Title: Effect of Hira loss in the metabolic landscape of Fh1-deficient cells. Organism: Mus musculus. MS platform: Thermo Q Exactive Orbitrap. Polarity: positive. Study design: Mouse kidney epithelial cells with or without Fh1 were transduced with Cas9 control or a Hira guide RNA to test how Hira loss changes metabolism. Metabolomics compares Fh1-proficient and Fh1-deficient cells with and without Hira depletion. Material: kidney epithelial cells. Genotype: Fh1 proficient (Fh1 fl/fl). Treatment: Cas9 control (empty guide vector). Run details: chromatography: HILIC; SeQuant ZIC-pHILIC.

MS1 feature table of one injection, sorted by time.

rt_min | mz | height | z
17.08 | 243.980 | 1.7e6 | 1
17.08 | 325.177 | 8.6e5 | 1
17.08 | 366.961 | 7.0e5 | 1
17.08 | 138.919 | 3.0e5 | -
17.08 | 196.878 | 2.3e5 | -
17.08 | 158.922 | 2.2e5 | -
17.10 | 364.963 | 7.1e5 | -
17.10 | 288.006 | 4.8e5 | -
17.10 | 272.033 | 4.1e5 | -
17.12 | 79.021 | 2.5e6 | -
17.12 | 90.091 | 1.0e6 | -
17.12 | 198.923 | 8.5e5 | -
17.16 | 232.040 | 5.8e5 | -
17.18 | 88.076 | 1.5e6 | -
17.18 | 421.173 | 1.2e6 | -
17.20 | 124.087 | 2.0e6 | -
17.20 | 157.170 | 6.2e5 | -
17.22 | 90.091 | 1.6e6 | -
17.22 | 102.128 | 1.3e6 | 1
17.22 | 146.980 | 9.7e5 | -
17.22 | 113.071 | 6.7e5 | -
17.22 | 89.107 | 6.4e5 | -
17.24 | 146.165 | 2.6e6 | -
17.24 | 83.060 | 2.4e6 | 1
17.24 | 144.982 | 2.4e6 | -
17.24 | 136.112 | 1.8e6 | -
17.24 | 166.097 | 1.8e6 | -
17.24 | 143.081 | 1.5e6 | 1
17.24 | 74.097 | 1.4e6 | -
17.24 | 422.176 | 2.2e5 | -
17.33 | 104.071 | 2.6e6 | -
17.33 | 139.050 | 2.4e5 | -
17.35 | 618.072 | 2.8e5 | -
17.35 | 141.113 | 2.4e5 | -
17.39 | 461.138 | 1.1e6 | -
17.39 | 72.081 | 5.3e5 | -
17.39 | 709.933 | 2.6e5 | -
17.39 | 209.069 | 2.5e5 | -
17.43 | 184.073 | 1.5e6 | -
17.43 | 139.050 | 3.3e5 | -
17.43 | 212.075 | 2.4e5 | -
17.45 | 124.087 | 2.0e6 | -
17.45 | 114.066 | 3.0e5 | -
17.47 | 161.092 | 3.0e5 | -
17.49 | 136.062 | 4.0e5 | -
17.51 | 672.225 | 2.2e5 | -
17.53 | 74.097 | 1.3e6 | -
17.55 | 207.124 | 3.0e5 | -
17.57 | 88.076 | 1.8e6 | -
17.59 | 226.904 | 2.2e5 | -
17.61 | 462.144 | 3.3e5 | -
17.61 | 129.139 | 2.7e5 | -
17.65 | 114.091 | 1.2e6 | -
17.65 | 128.082 | 3.0e5 | -
17.67 | 175.119 | 6.0e5 | -
17.69 | 406.189 | 7.8e5 | 2
17.69 | 247.166 | 3.6e5 | -
17.69 | 340.122 | 2.2e5 | -
17.73 | 212.081 | 6.2e5 | -
17.73 | 308.091 | 2.8e5 | -
17.73 | 130.050 | 2.6e5 | -
17.77 | 88.076 | 2.1e6 | -
17.77 | 90.091 | 1.6e6 | -
17.79 | 213.094 | 1.1e6 | -
17.83 | 143.081 | 1.3e6 | -
17.83 | 339.620 | 8.5e5 | -
17.83 | 397.183 | 2.4e5 | -
17.85 | 710.219 | 2.2e5 | -
17.87 | 445.665 | 3.4e5 | -
17.87 | 212.118 | 2.3e5 | -
17.89 | 236.073 | 1.2e6 | -
17.89 | 212.078 | 4.0e5 | -
17.91 | 198.124 | 3.6e5 | -
17.91 | 300.194 | 2.4e5 | -
17.91 | 212.114 | 2.3e5 | -
17.91 | 658.248 | 2.2e5 | -
17.93 | 83.060 | 2.3e6 | -
17.93 | 164.930 | 4.0e5 | -
17.93 | 129.066 | 3.9e5 | -
17.95 | 146.081 | 3.9e5 | -
17.95 | 550.708 | 2.9e5 | -
17.97 | 275.103 | 7.8e5 | -
17.97 | 236.081 | 2.2e5 | -
17.99 | 656.251 | 1.5e6 | -
18.01 | 88.076 | 1.7e6 | -
18.01 | 100.112 | 3.0e5 | -
18.02 | 332.185 | 2.3e5 | -
18.04 | 216.066 | 4.8e5 | -
18.06 | 657.254 | 4.0e5 | -
18.06 | 424.185 | 2.6e5 | -
18.12 | 88.076 | 2.5e6 | 1
18.12 | 136.112 | 2.0e6 | -
18.12 | 74.097 | 1.7e6 | -
18.12 | 102.128 | 1.6e6 | 1
18.12 | 423.182 | 1.5e6 | -
18.12 | 125.071 | 1.3e6 | -
18.12 | 123.055 | 7.5e5 | -
18.12 | 92.071 | 4.0e5 | -
18.12 | 90.055 | 3.2e5 | -
18.12 | 117.066 | 2.2e5 | -
